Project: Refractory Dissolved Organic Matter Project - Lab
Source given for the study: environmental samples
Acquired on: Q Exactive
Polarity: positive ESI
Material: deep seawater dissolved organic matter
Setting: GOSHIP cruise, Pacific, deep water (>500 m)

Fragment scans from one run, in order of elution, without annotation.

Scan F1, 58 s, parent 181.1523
peak_list = [(57.070, 25), (113.095, 642), (181.152, 999)]

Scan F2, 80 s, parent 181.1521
peak_list = [(57.070, 28), (113.095, 610), (181.152, 999)]

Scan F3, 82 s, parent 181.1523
peak_list = [(57.069, 27), (113.096, 656), (181.152, 999)]

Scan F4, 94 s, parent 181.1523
peak_list = [(57.070, 23), (113.096, 643), (181.152, 999)]

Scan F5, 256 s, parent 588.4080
peak_list = [(587.392, 8), (588.240, 12), (588.291, 15), (588.332, 18), (588.407, 999)]

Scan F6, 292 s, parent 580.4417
peak_list = [(114.091, 7), (209.165, 7), (242.174, 5), (580.441, 999)]

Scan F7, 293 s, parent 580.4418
peak_list = [(114.091, 8), (209.165, 7), (580.442, 999)]

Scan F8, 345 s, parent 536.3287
peak_list = [(536.182, 9), (536.227, 18), (536.265, 7), (536.329, 999)]

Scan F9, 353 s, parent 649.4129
peak_list = [(649.218, 17), (649.278, 17), (649.319, 27), (649.412, 999)]

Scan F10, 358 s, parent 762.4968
peak_list = [(762.250, 13), (762.324, 22), (762.380, 20), (762.496, 999)]

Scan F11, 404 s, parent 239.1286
peak_list = [(183.116, 270), (195.116, 285), (197.095, 373), (197.132, 266), (207.102, 259), (211.075, 395), (211.111, 999), (211.148, 339), (221.117, 329), (224.121, 282)]

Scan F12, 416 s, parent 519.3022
peak_list = [(57.700, 49), (57.812, 16), (519.302, 999)]

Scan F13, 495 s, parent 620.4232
peak_list = [(68.935, 46), (69.047, 16), (114.091, 9), (620.422, 999)]

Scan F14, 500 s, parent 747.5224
peak_list = [(83.057, 47), (83.062, 7), (747.521, 999)]

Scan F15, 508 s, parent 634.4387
peak_list = [(634.250, 14), (634.308, 18), (634.348, 14), (634.438, 999)]

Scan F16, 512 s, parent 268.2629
peak_list = [(211.205, 6), (268.263, 999)]

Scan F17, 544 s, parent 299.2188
peak_list = [(298.077, 34), (298.346, 102), (299.081, 73), (299.107, 23), (299.142, 24), (299.176, 27), (299.189, 7), (299.219, 999), (299.260, 14), (299.320, 6), (299.349, 231)]

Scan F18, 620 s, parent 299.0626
peak_list = [(60.030, 288), (67.054, 294), (68.995, 390), (72.931, 264), (78.901, 259), (83.085, 367), (95.086, 446), (102.849, 263), (109.101, 314), (114.091, 999), (123.117, 459), (133.101, 314), (156.065, 267), (159.116, 306), (163.148, 415), (173.095, 369), (183.117, 516), (199.070, 702), (211.112, 282), (225.128, 390), (229.123, 400), (230.057, 267), (239.106, 430), (239.142, 489), (239.180, 571), (243.139, 635), (253.196, 318), (265.717, 268), (271.131, 380), (271.170, 406), (271.207, 747), (272.298, 299), (279.083, 267), (281.154, 633), (281.191, 684), (282.280, 304)]

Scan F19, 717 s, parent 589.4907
peak_list = [(390.297, 236), (391.299, 17), (589.490, 999)]

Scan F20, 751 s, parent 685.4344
peak_list = [(685.162, 6), (685.224, 14), (685.288, 27), (685.332, 30), (685.433, 999), (685.579, 6)]

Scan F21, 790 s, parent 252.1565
peak_list = [(63.038, 7), (209.131, 10), (223.147, 8), (252.156, 999)]
